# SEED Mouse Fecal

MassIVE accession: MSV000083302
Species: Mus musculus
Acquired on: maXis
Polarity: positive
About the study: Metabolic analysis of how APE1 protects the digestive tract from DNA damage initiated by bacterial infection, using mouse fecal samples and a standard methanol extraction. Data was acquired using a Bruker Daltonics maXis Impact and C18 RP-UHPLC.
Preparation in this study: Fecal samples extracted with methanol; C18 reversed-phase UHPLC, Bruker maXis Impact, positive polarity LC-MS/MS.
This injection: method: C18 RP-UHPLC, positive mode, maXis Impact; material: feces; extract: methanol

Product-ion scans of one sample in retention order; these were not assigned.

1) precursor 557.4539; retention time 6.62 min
557.4540 [100], 555.2848 [9],
539.4410 [15], 295.1516 [14],
267.1227 [9], 253.1083 [9],
237.1068 [13], 209.0780 [9],
201.1616 [12], 197.0793 [11],
184.0738 [12], 179.0722 [9],
175.1468 [14], 173.1342 [16],
147.1174 [14], 145.1016 [17],
131.0863 [8], 123.0803 [9],
123.0418 [19], 119.0857 [17],
109.1018 [10], 97.0653 [13]

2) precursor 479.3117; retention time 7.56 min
479.3124 [100], 477.3513 [7],
477.2773 [7], 476.3359 [8],
395.2488 [9], 328.2024 [6],
327.1908 [9], 221.1217 [11],
219.0984 [7], 197.0766 [10],
195.0987 [7], 187.0355 [14],
181.0824 [8], 165.0917 [7],
141.0897 [8], 137.0576 [8],
123.0786 [6], 123.0418 [15],
113.0608 [8], 111.0780 [6],
109.1018 [8], 95.0865 [7]

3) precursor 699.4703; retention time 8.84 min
699.4722 [100], 385.1778 [3],
355.1736 [3], 341.1532 [3],
329.1589 [6], 323.1458 [5],
311.1442 [3], 267.1197 [5],
255.1203 [4], 253.1023 [4],
211.0914 [5], 209.0772 [6],
197.0775 [6], 195.0992 [7],
193.0819 [5], 183.0614 [3],
181.0803 [5], 179.1011 [3],
137.0568 [9], 123.1154 [3],
123.0403 [13], 121.0624 [3]

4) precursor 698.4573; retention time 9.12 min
698.4557 [100], 381.1914 [5],
345.1517 [6], 341.1548 [8],
329.1572 [6], 309.1278 [5],
307.1504 [6], 293.1350 [6],
271.1172 [6], 269.1356 [5],
267.1230 [6], 255.1169 [9],
237.1120 [7], 223.0958 [8],
211.0940 [6], 197.0751 [9],
195.0973 [8], 193.0834 [10],
181.0844 [8], 137.0566 [11],
123.0412 [16], 117.0907 [6]

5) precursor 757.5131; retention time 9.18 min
757.5132 [100], 755.3718 [2],
621.4152 [1], 563.3703 [1],
505.3313 [2], 397.1837 [1],
389.2517 [2], 369.1875 [2],
311.1467 [2], 267.1176 [2],
255.1176 [2], 235.1311 [2],
209.0770 [2], 197.0773 [4],
195.0999 [2], 186.1246 [1],
175.1302 [2], 137.0571 [2],
133.0858 [2], 123.0424 [3],
117.0898 [2], 115.0749 [2]

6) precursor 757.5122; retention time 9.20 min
757.5142 [100], 755.4616 [2],
755.3990 [2], 403.1922 [2],
397.1808 [3], 369.1836 [3],
341.1547 [2], 329.1603 [2],
311.1448 [3], 267.1187 [4],
253.1023 [2], 211.0945 [3],
209.0787 [3], 197.0766 [3],
195.0986 [3], 193.0813 [2],
181.0852 [3], 137.0560 [3],
133.0846 [3], 123.0411 [4],
117.0891 [3], 89.0594 [3]

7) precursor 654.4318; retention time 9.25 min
654.4265 [100], 389.2476 [6],
337.1596 [7], 335.1836 [5],
329.1552 [11], 313.1562 [6],
267.1209 [6], 255.1203 [7],
253.1416 [5], 253.1012 [10],
237.1094 [12], 235.1291 [5],
223.0900 [8], 221.1128 [5],
211.0910 [5], 209.0755 [7],
197.0770 [13], 195.0986 [8],
181.0826 [9], 137.0572 [11],
123.0406 [13], 117.0899 [5]

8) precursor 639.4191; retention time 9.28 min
639.4169 [100], 447.2871 [7],
367.1663 [5], 341.1566 [7],
329.1515 [8], 323.1453 [5],
253.1046 [5], 251.1232 [6],
237.1067 [7], 235.1305 [6],
221.1128 [7], 209.0772 [9],
197.0775 [11], 193.0859 [7],
181.0844 [8], 179.0665 [6],
137.0586 [14], 123.1143 [5],
123.0768 [5], 123.0413 [15],
115.0740 [6], 97.0666 [5]

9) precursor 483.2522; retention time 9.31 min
483.2515 [32], 481.2664 [35],
481.2359 [33], 295.1458 [56],
255.1192 [48], 251.1236 [44],
237.1096 [50], 235.1270 [35],
223.0919 [31], 221.1147 [32],
211.0911 [32], 209.0756 [49],
197.0775 [38], 195.0972 [37],
193.0827 [46], 181.0833 [44],
179.1020 [36], 179.0650 [41],
164.0776 [26], 137.1306 [26],
137.0551 [48], 123.0410 [100]

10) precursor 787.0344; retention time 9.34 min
787.0352 [100], 785.3898 [1],
679.4514 [1], 621.4100 [2],
563.3709 [1], 505.3296 [2],
447.2886 [2], 425.2101 [1],
403.1931 [1], 389.2482 [2],
329.1509 [1], 255.1182 [1],
237.1104 [1], 211.0914 [1],
197.0759 [2], 195.0964 [2],
193.0827 [1], 181.0828 [1],
137.0558 [2], 123.0417 [3],
117.0896 [2], 87.0439 [1]

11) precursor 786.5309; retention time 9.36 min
786.5311 [100], 737.4894 [1],
679.4510 [1], 563.3705 [1],
505.3289 [2], 447.2873 [3],
403.1909 [1], 389.2498 [1],
387.2013 [1], 267.1156 [1],
255.1178 [2], 237.1077 [2],
223.0935 [2], 209.0768 [1],
197.0778 [1], 195.0982 [2],
181.0813 [2], 175.1311 [1],
137.0559 [2], 133.0823 [1],
123.0407 [3], 117.0903 [2]

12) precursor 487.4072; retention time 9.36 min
487.4082 [100], 485.3940 [13],
485.2688 [3], 271.1114 [3],
269.1288 [3], 267.1196 [4],
255.1178 [5], 237.1067 [5],
235.1292 [3], 223.0921 [5],
209.0780 [9], 197.0772 [6],
195.0980 [5], 193.0801 [5],
183.0628 [3], 181.0821 [5],
179.1045 [4], 165.0493 [4],
137.0579 [7], 123.0787 [5],
123.0413 [8], 121.0610 [5]

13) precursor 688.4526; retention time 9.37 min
688.4481 [100], 685.5215 [4],
385.1819 [4], 383.1965 [4],
343.1668 [4], 341.1555 [4],
329.1547 [11], 311.1455 [4],
255.1177 [9], 253.1377 [4],
253.1044 [4], 237.1070 [5],
223.0947 [4], 209.0768 [7],
197.0772 [7], 195.0983 [5],
193.0821 [8], 181.0819 [7],
137.0554 [6], 123.0796 [4],
123.0417 [8], 117.0894 [4]

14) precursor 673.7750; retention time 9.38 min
673.7704 [100], 671.9242 [5],
671.5060 [4], 369.1862 [5],
343.1675 [3], 341.1535 [4],
329.1547 [7], 311.1399 [4],
295.1478 [4], 255.1192 [6],
253.1014 [3], 237.1048 [5],
223.0909 [4], 211.0903 [4],
209.0778 [5], 197.0772 [10],
195.0977 [6], 193.0796 [5],
181.0822 [7], 137.0548 [6],
123.0396 [12], 117.0895 [4]

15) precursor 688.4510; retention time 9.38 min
688.4448 [100], 685.5293 [4],
685.4336 [4], 385.1801 [6],
381.1871 [4], 371.0961 [4],
369.1861 [5], 355.0652 [6],
341.1515 [4], 329.1544 [13],
255.1163 [4], 237.1079 [5],
223.0923 [4], 211.0919 [4],
197.0772 [9], 195.0964 [5],
193.0809 [5], 181.0795 [4],
175.1296 [4], 137.0549 [7],
123.0795 [4], 123.0400 [10]

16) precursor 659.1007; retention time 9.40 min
659.0946 [100], 657.4940 [7],
343.1653 [3], 341.1532 [5],
329.1532 [8], 325.1572 [3],
297.1272 [3], 271.1083 [3],
255.1171 [4], 251.1243 [4],
235.1263 [3], 221.1103 [4],
209.0747 [5], 197.0764 [7],
195.0953 [5], 183.0603 [3],
181.0813 [9], 179.1023 [4],
179.0644 [3], 163.0715 [3],
137.0571 [7], 123.0394 [8]

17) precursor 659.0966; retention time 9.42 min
659.0917 [100], 657.4924 [6],
389.2376 [3], 369.1833 [4],
329.1503 [5], 313.1548 [3],
295.1440 [3], 271.1064 [2],
267.1167 [2], 255.1147 [4],
237.1046 [5], 235.1244 [3],
221.1078 [3], 209.0753 [6],
207.0948 [2], 197.0740 [8],
195.0961 [5], 193.0795 [3],
181.0817 [4], 137.0554 [5],
123.0393 [8], 117.0892 [4]

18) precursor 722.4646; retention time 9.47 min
722.4631 [100], 719.5213 [3],
415.1870 [3], 403.1854 [3],
385.1729 [3], 329.1498 [5],
295.1468 [2], 255.1158 [6],
237.1048 [3], 235.1278 [2],
211.0917 [3], 209.0763 [3],
197.0746 [4], 195.0984 [4],
193.0793 [3], 181.0798 [3],
179.0997 [2], 137.0548 [4],
133.0824 [2], 123.0399 [6],
117.0891 [4], 89.0579 [2]

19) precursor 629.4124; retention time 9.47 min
629.4050 [100], 627.8936 [8],
627.2860 [4], 341.1542 [5],
329.1508 [11], 327.1360 [4],
311.1381 [6], 255.1143 [7],
251.1190 [4], 237.1043 [6],
223.0921 [4], 211.0899 [5],
209.0742 [6], 197.0751 [6],
195.0947 [8], 183.0578 [5],
181.0807 [8], 179.0663 [4],
137.0554 [9], 123.0789 [5],
123.0401 [13], 115.0730 [4]

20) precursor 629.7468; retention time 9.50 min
629.7425 [100], 628.1430 [6],
627.8958 [4], 627.4941 [6],
345.1493 [3], 329.1525 [11],
325.1579 [6], 311.1418 [4],
269.1313 [5], 255.1168 [10],
253.1017 [5], 251.1213 [6],
237.1057 [6], 223.0908 [4],
197.0752 [7], 195.0972 [5],
193.0808 [5], 181.0824 [8],
179.1020 [4], 177.0884 [4],
137.0560 [4], 123.0392 [12]

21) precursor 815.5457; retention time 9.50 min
815.5463 [100], 737.4876 [1],
679.4485 [2], 621.4064 [2],
563.3669 [1], 505.3290 [2],
447.2852 [2], 403.1864 [1],
389.2477 [1], 295.1479 [1],
237.1061 [1], 233.1715 [1],
211.0917 [1], 197.0760 [1],
195.0989 [1], 186.1223 [1],
181.0801 [1], 175.1312 [1],
137.0559 [1], 123.0400 [1],
117.0893 [2], 99.0788 [1]

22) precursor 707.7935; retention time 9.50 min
707.7911 [100], 705.4688 [2],
705.3513 [2], 387.1885 [2],
385.1732 [3], 329.1510 [5],
295.1476 [3], 271.1121 [3],
255.1170 [4], 237.1062 [3],
211.0916 [4], 209.0781 [2],
197.0767 [3], 195.0969 [2],
193.0824 [4], 181.0819 [4],
177.0852 [2], 137.0549 [3],
133.0843 [2], 123.0392 [5],
117.0898 [4], 115.0737 [3]

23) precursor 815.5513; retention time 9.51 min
815.5507 [100], 813.3963 [1],
737.4874 [1], 679.4574 [1],
621.4124 [1], 563.3687 [1],
505.3269 [2], 447.2891 [2],
389.2438 [1], 237.1081 [1],
197.0773 [1], 195.0980 [1],
186.1223 [1], 181.0806 [1],
175.1309 [1], 157.1006 [1],
137.0563 [1], 133.0852 [1],
123.0400 [2], 117.0900 [1],
115.0744 [1], 99.0797 [1]

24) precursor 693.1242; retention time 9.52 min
693.1193 [100], 387.1911 [2],
369.1861 [2], 329.1558 [6],
307.1507 [3], 295.1501 [3],
255.1183 [5], 253.1024 [3],
237.1097 [3], 209.0754 [3],
197.0764 [4], 193.0836 [4],
183.0605 [2], 181.0807 [4],
179.0654 [2], 157.1194 [3],
137.0563 [4], 123.0405 [6],
117.0903 [2], 115.0751 [3],
99.0801 [4], 89.0602 [2]

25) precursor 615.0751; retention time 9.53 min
615.0717 [100], 613.4763 [5],
613.3096 [5], 557.4498 [4],
329.1543 [12], 325.1605 [4],
313.1583 [6], 311.1432 [5],
295.1472 [5], 255.1222 [6],
253.1017 [5], 237.1067 [5],
223.0960 [4], 221.1155 [5],
209.0764 [7], 197.0775 [8],
195.0978 [6], 181.0824 [8],
179.1010 [4], 179.0667 [4],
137.0574 [6], 123.0399 [9]

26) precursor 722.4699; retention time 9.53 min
722.4694 [100], 447.2834 [3],
415.1896 [3], 403.1908 [4],
385.1786 [3], 341.1540 [3],
337.1606 [3], 329.1570 [4],
311.1426 [3], 255.1179 [4],
237.1064 [5], 235.1274 [3],
221.1148 [3], 209.0794 [3],
197.0767 [7], 195.0975 [3],
193.0809 [4], 181.0821 [6],
175.1303 [3], 137.0553 [6],
123.0402 [10], 117.0898 [5]

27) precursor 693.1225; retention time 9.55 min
693.1186 [100], 691.4521 [2],
691.3530 [2], 389.2483 [2],
385.1800 [2], 353.1527 [2],
351.1732 [2], 329.1527 [7],
283.1127 [2], 271.1125 [2],
255.1176 [5], 253.0999 [2],
239.0888 [2], 237.1063 [2],
209.0754 [4], 197.0761 [3],
195.0963 [3], 193.0811 [4],
181.0818 [4], 175.1314 [2],
137.0565 [4], 123.0399 [5]

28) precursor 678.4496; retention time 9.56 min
678.4446 [100], 676.1789 [2],
675.9247 [4], 675.6787 [5],
675.5356 [3], 675.4310 [6],
433.2756 [3], 369.1862 [3],
329.1541 [5], 311.1428 [3],
283.1113 [2], 255.1209 [3],
211.0920 [4], 209.0765 [4],
197.0761 [7], 195.0960 [4],
193.0816 [3], 183.0605 [3],
181.0834 [3], 137.0556 [5],
123.0412 [4], 117.0903 [3]

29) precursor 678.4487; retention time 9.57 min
678.4434 [100], 675.9270 [3],
675.6784 [4], 675.5081 [3],
675.4146 [3], 389.2473 [2],
349.1855 [3], 329.1540 [3],
285.1275 [2], 267.1158 [2],
237.1072 [3], 211.0948 [4],
209.0762 [3], 197.0782 [5],
195.0977 [2], 181.0839 [4],
137.0567 [3], 133.0860 [3],
123.0793 [2], 123.0400 [5],
117.0913 [2], 115.0739 [3]

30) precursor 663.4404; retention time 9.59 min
663.4341 [100], 661.5282 [5],
661.4340 [3], 660.5201 [3],
495.2570 [4], 447.2895 [3],
345.1435 [3], 341.1545 [3],
329.1554 [7], 271.1107 [3],
255.1203 [4], 235.1270 [3],
211.0901 [3], 209.0773 [4],
197.0772 [6], 195.0981 [4],
181.0825 [4], 137.0566 [6],
133.0854 [3], 123.0811 [3],
123.0412 [9], 117.0897 [4]

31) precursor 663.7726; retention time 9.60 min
663.7693 [100], 661.5234 [2],
661.3264 [2], 551.3257 [2],
495.2653 [2], 357.1483 [2],
329.1562 [4], 255.1192 [3],
253.1014 [2], 237.1109 [2],
235.1311 [3], 211.0913 [3],
209.0772 [2], 197.0761 [5],
195.0977 [3], 193.0835 [3],
181.0812 [3], 179.0670 [2],
137.0570 [5], 123.0799 [3],
123.0408 [5], 117.0912 [4]

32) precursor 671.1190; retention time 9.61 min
669.5302 [42], 669.3346 [37],
389.2477 [37], 385.1830 [34],
369.1837 [33], 329.1570 [100],
313.1626 [40], 311.1435 [39],
309.1268 [33], 295.1494 [33],
255.1184 [50], 253.1038 [39],
237.1095 [34], 211.0964 [35],
209.0763 [54], 197.0754 [36],
195.0969 [33], 181.0830 [41],
175.1318 [53], 137.0569 [68],
123.0418 [100], 117.0907 [42]

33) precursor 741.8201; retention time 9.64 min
741.8187 [100], 385.1793 [3],
329.1561 [3], 313.1595 [2],
295.1491 [2], 267.1218 [2],
255.1163 [3], 253.1034 [2],
237.1071 [3], 211.0909 [2],
197.0773 [3], 195.0983 [3],
193.0808 [3], 181.0831 [4],
179.0660 [2], 175.1319 [2],
137.0558 [4], 133.0860 [3],
123.0793 [2], 123.0417 [4],
117.0907 [2], 97.0645 [2]

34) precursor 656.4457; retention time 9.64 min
653.9168 [44], 653.6669 [55],
653.4203 [85], 505.3343 [52],
461.2907 [48], 447.2874 [58],
351.1748 [51], 329.1553 [49],
313.1609 [58], 311.1434 [46],
295.1485 [50], 255.1201 [59],
235.1291 [44], 209.0774 [93],
197.0771 [80], 195.0988 [79],
193.0816 [60], 181.0810 [84],
137.0567 [76], 123.0408 [100],
117.0902 [71], 115.0744 [54]

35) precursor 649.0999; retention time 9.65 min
649.0961 [100], 647.5140 [2],
647.4604 [3], 563.3680 [2],
447.2883 [2], 329.1567 [4],
267.1220 [2], 251.1246 [2],
237.1071 [2], 233.1752 [2],
209.0765 [2], 197.0781 [3],
195.0968 [3], 181.0833 [4],
179.0670 [3], 157.1213 [2],
137.0566 [2], 133.0851 [2],
123.0797 [2], 123.0407 [5],
117.0906 [3], 115.0738 [2]

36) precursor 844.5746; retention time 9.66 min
844.5748 [100], 795.5368 [1],
737.4957 [1], 679.4600 [1],
621.4129 [1], 563.3701 [1],
505.3332 [2], 447.2909 [2],
443.2243 [1], 389.2492 [1],
267.1203 [1], 237.1072 [1],
197.0765 [1], 186.1236 [1],
181.0821 [1], 179.0656 [1],
175.1319 [2], 157.1224 [1],
137.0565 [1], 123.0412 [2],
117.0910 [1], 99.0809 [1]

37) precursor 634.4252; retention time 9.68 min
634.4204 [100], 631.9086 [5],
631.6530 [8], 631.5085 [3],
631.4017 [5], 505.3283 [3],
447.2884 [3], 389.2496 [3],
329.1559 [7], 311.1428 [3],
255.1180 [3], 251.1236 [3],
237.1075 [3], 209.0753 [3],
197.0781 [3], 195.0998 [3],
181.0829 [6], 175.1316 [3],
137.0562 [4], 123.0800 [4],
123.0413 [6], 117.0922 [3]

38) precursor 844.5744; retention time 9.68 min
844.5755 [100], 795.5399 [1],
790.5125 [1], 737.5001 [1],
680.4667 [1], 679.4558 [2],
621.4135 [1], 564.3762 [1],
563.3749 [1], 505.3321 [1],
447.2895 [1], 389.2507 [1],
255.1192 [1], 244.1647 [1],
237.1080 [1], 186.1212 [1],
181.0812 [1], 175.1317 [1],
157.1023 [1], 137.0561 [1],
123.0412 [2], 117.0897 [1]

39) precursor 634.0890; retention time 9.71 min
634.0861 [100], 631.9052 [3],
631.6523 [3], 631.5157 [5],
631.4560 [2], 631.4058 [2],
571.4998 [3], 389.2479 [3],
329.1558 [9], 313.1613 [2],
269.1362 [3], 255.1174 [4],
237.1103 [2], 209.0796 [3],
197.0774 [5], 195.0978 [4],
181.0830 [6], 179.1052 [3],
137.0574 [4], 123.0796 [3],
123.0413 [6], 97.0657 [2]

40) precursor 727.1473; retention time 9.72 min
727.1438 [100], 685.4291 [2],
447.2935 [2], 369.1841 [2],
351.1723 [2], 329.1565 [3],
313.1624 [2], 295.1519 [2],
267.1194 [2], 255.1204 [3],
251.1254 [3], 237.1082 [3],
235.1297 [2], 223.0934 [3],
209.0773 [3], 197.0774 [5],
195.0987 [3], 181.0825 [4],
179.0676 [2], 137.0565 [4],
123.0408 [5], 117.0919 [3]

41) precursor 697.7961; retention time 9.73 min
697.7932 [100], 695.3428 [2],
425.2554 [2], 271.1104 [2],
267.1171 [2], 255.1202 [3],
253.1027 [2], 237.1078 [2],
235.1285 [2], 223.0930 [2],
211.0919 [3], 209.0774 [3],
197.0769 [3], 193.0822 [2],
181.0825 [2], 137.0572 [3],
133.0860 [2], 123.0779 [2],
123.0404 [5], 117.0894 [2],
115.0747 [2], 99.0796 [2]

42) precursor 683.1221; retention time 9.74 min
683.1168 [100], 679.6844 [3],
381.1807 [3], 341.1524 [3],
329.1530 [5], 323.1428 [3],
311.1464 [3], 255.1195 [3],
237.1069 [3], 233.1732 [3],
223.0925 [4], 221.1125 [3],
209.0777 [4], 197.0767 [5],
195.0980 [3], 193.0836 [4],
181.0828 [6], 179.0672 [3],
175.1341 [4], 137.0555 [4],
123.0419 [5], 115.0745 [3]

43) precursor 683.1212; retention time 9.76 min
683.1163 [100], 679.4332 [2],
341.1571 [2], 329.1588 [2],
323.1426 [2], 313.1618 [2],
311.1429 [2], 255.1172 [2],
251.1219 [2], 237.1081 [2],
235.1292 [2], 209.0763 [3],
197.0775 [5], 195.0981 [3],
193.0816 [3], 181.0809 [3],
175.1311 [2], 137.0580 [3],
133.0840 [2], 123.0404 [6],
117.0888 [2], 99.0803 [2]

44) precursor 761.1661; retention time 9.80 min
761.1647 [100], 759.5976 [2],
759.5566 [2], 403.1918 [2],
399.1931 [1], 397.1800 [2],
387.1968 [2], 385.1803 [2],
329.1561 [2], 271.1122 [2],
255.1195 [2], 237.1074 [2],
211.0925 [2], 209.0781 [2],
197.0753 [3], 195.0995 [2],
181.0829 [1], 177.1125 [2],
137.0571 [2], 133.0854 [3],
123.0408 [4], 117.0890 [2]

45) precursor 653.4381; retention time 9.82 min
653.4297 [100], 447.2831 [3],
351.1791 [4], 329.1541 [6],
325.1590 [4], 323.1436 [3],
295.1485 [3], 255.1189 [4],
237.1081 [4], 209.0776 [5],
207.0975 [3], 197.0778 [5],
195.0980 [4], 193.0818 [4],
181.0819 [4], 175.1310 [3],
157.1212 [4], 137.0570 [6],
123.0410 [4], 117.0900 [5],
115.0757 [3], 99.0797 [3]

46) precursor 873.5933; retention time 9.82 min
873.5919 [100], 853.5789 [1],
795.5331 [1], 737.4914 [2],
679.4545 [1], 622.4189 [1],
621.4140 [2], 563.3700 [2],
506.3324 [1], 505.3300 [2],
447.2892 [2], 389.2468 [2],
255.1190 [1], 237.1062 [1],
233.1716 [1], 197.0778 [1],
195.0975 [1], 186.1235 [1],
175.1314 [2], 157.1209 [1],
123.0394 [1], 117.0902 [1]

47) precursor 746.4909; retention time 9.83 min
746.4875 [100], 443.2158 [2],
425.2128 [1], 403.1908 [2],
387.1916 [2], 385.1802 [2],
329.1555 [2], 267.1170 [2],
255.1160 [3], 253.1031 [2],
251.1240 [2], 237.1071 [2],
223.0905 [1], 209.0773 [2],
197.0756 [4], 195.0967 [2],
193.0818 [2], 181.0828 [3],
137.0569 [3], 123.0414 [4],
117.0904 [3], 99.0797 [2]

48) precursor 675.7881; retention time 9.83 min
673.5310 [91], 548.3522 [42],
447.2863 [48], 403.2411 [38],
387.1991 [38], 369.1859 [37],
341.1532 [63], 329.1537 [94],
313.1596 [38], 267.1209 [46],
255.1192 [56], 237.1062 [53],
211.0904 [46], 209.0768 [74],
197.0777 [90], 195.0962 [64],
193.0794 [44], 183.0599 [41],
181.0835 [74], 179.0671 [36],
137.0554 [51], 123.0407 [100]

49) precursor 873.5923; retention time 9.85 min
873.5900 [100], 871.6279 [1],
795.5318 [1], 738.4980 [1],
737.4980 [1], 680.4568 [1],
679.4518 [2], 622.4137 [1],
621.4139 [1], 564.3701 [1],
563.3682 [1], 505.3283 [1],
447.2863 [1], 389.2487 [1],
255.1174 [1], 215.1425 [1],
197.0777 [1], 186.1213 [1],
175.1304 [1], 157.1181 [1],
123.0405 [1], 117.0908 [1]

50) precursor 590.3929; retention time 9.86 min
590.3920 [100], 588.5430 [9],
588.4970 [8], 587.5433 [19],
587.4922 [14], 587.4113 [3],
529.4531 [4], 505.3316 [3],
447.2842 [3], 329.1535 [5],
295.1460 [3], 267.1165 [3],
255.1174 [4], 237.1070 [3],
209.0749 [3], 197.0764 [6],
193.0800 [3], 183.0593 [3],
181.0822 [5], 137.0560 [6],
123.0404 [8], 121.0616 [2]

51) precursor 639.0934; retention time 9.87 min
639.0885 [100], 447.2875 [3],
389.2473 [3], 329.1521 [4],
293.1319 [2], 285.1251 [2],
271.1136 [4], 251.1210 [3],
237.1073 [4], 221.1114 [2],
211.0928 [3], 209.0758 [3],
197.0756 [5], 195.0976 [3],
193.0815 [2], 181.0815 [5],
179.0656 [2], 157.1199 [2],
137.0556 [4], 123.0414 [7],
117.0912 [3], 87.0437 [3]

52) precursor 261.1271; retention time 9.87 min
261.1267 [100], 161.0576 [5],
124.0815 [5], 123.0816 [13],
107.0483 [5]

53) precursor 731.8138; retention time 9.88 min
731.8109 [100], 729.5883 [2],
729.5526 [2], 729.3972 [1],
505.3255 [1], 387.1972 [2],
369.1799 [1], 329.1528 [2],
311.1445 [1], 255.1165 [2],
253.1358 [1], 253.1035 [1],
239.0905 [1], 209.0780 [2],
197.0753 [3], 195.0995 [2],
193.0804 [2], 175.1297 [2],
137.0558 [2], 123.0402 [3],
117.0893 [2], 99.0794 [1]

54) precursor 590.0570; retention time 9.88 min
590.0571 [100], 588.5401 [13],
588.4970 [12], 587.5407 [20],
587.4913 [25], 587.4058 [4],
587.3010 [4], 529.4473 [4],
329.1527 [9], 267.1186 [6],
255.1183 [10], 253.1015 [5],
237.1047 [7], 211.0932 [4],
209.0770 [4], 197.0757 [12],
193.0814 [5], 181.0809 [8],
179.1032 [6], 137.0565 [6],
123.0784 [5], 123.0405 [13]

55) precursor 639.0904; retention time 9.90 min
639.0875 [100], 637.2997 [2],
635.6572 [1], 505.3307 [2],
447.2874 [3], 389.2464 [2],
329.1524 [2], 323.1419 [2],
295.1467 [2], 255.1161 [3],
253.1013 [2], 237.1085 [3],
223.0900 [2], 211.0924 [3],
209.0751 [3], 197.0752 [4],
195.0973 [2], 181.0809 [3],
137.0565 [3], 123.0399 [4],
121.0997 [1], 117.0900 [2]

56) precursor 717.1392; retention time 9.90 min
717.1347 [100], 715.5760 [2],
715.4576 [2], 343.1682 [1],
329.1522 [2], 295.1474 [1],
255.1165 [3], 251.1216 [1],
237.1066 [2], 209.0754 [2],
197.0762 [3], 195.0968 [1],
193.0811 [2], 181.0807 [2],
179.0656 [1], 177.1084 [2],
175.1310 [1], 137.0551 [2],
133.0840 [2], 123.0408 [3],
117.0908 [1], 99.0789 [1]

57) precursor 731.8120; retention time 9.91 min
731.8104 [100], 729.5750 [1],
447.2881 [2], 403.1875 [1],
385.1786 [1], 369.1820 [1],
329.1519 [2], 267.1124 [1],
255.1185 [2], 253.1375 [1],
251.1207 [1], 237.1066 [2],
209.0766 [2], 197.0760 [2],
193.0806 [1], 181.0814 [2],
175.1301 [1], 157.1207 [1],
137.0556 [2], 123.0401 [3],
117.0888 [3], 99.0795 [2]

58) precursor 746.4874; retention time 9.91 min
746.4854 [100], 743.5993 [5],
743.3594 [3], 443.2256 [3],
415.1962 [3], 387.1957 [4],
385.1783 [4], 369.1849 [3],
329.1549 [6], 311.1428 [4],
255.1156 [4], 253.1016 [3],
237.1080 [4], 209.0752 [4],
197.0753 [4], 195.0962 [5],
193.0823 [4], 181.0822 [6],
179.0662 [3], 137.0567 [4],
123.0403 [10], 89.0590 [3]

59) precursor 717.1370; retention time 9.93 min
717.1353 [100], 715.5682 [2],
715.4487 [1], 703.3951 [1],
702.3947 [3], 670.4013 [2],
669.3963 [2], 621.4034 [1],
505.3271 [2], 447.2857 [2],
389.2441 [2], 385.1775 [2],
329.1545 [2], 255.1178 [2],
209.0740 [1], 197.0758 [3],
193.0826 [2], 181.0807 [2],
175.1310 [1], 133.0838 [2],
123.0392 [2], 117.0893 [2]

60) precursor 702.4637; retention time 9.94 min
702.4592 [100], 699.5584 [2],
699.4813 [2], 399.1949 [1],
389.2458 [1], 385.1760 [1],
381.1825 [1], 341.1531 [2],
329.1525 [4], 323.1414 [1],
267.1160 [1], 255.1168 [2],
253.1038 [2], 237.1073 [2],
209.0749 [2], 197.0773 [2],
193.0807 [2], 181.0813 [2],
137.0557 [3], 123.0407 [4],
117.0893 [2], 115.0732 [1]

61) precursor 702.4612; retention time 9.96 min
702.4590 [100], 700.5518 [1],
699.5412 [2], 679.4463 [2],
563.3655 [1], 447.2859 [2],
385.1763 [2], 341.1508 [1],
329.1513 [3], 267.1173 [2],
255.1167 [2], 237.1059 [2],
211.0894 [1], 209.0756 [2],
197.0749 [3], 195.0964 [2],
193.0801 [1], 181.0815 [2],
137.0555 [2], 133.0840 [1],
123.0393 [5], 117.0882 [1]

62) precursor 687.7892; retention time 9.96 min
687.7833 [100], 685.5594 [6],
685.4261 [3], 627.5276 [2],
389.2444 [2], 385.1761 [2],
369.1801 [2], 341.1536 [3],
329.1524 [4], 311.1432 [2],
295.1461 [2], 267.1143 [2],
255.1151 [3], 237.1071 [2],
209.0740 [3], 197.0751 [3],
195.0951 [2], 193.0816 [2],
181.0809 [3], 137.0551 [3],
123.0405 [5], 117.0892 [2]

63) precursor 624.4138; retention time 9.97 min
624.4109 [12], 622.0185 [100],
558.0075 [3], 540.9999 [1],
539.9980 [12], 477.9825 [5],
475.9861 [2], 455.9788 [2],
415.9669 [2], 413.9693 [1],
393.9661 [3], 331.9503 [1]
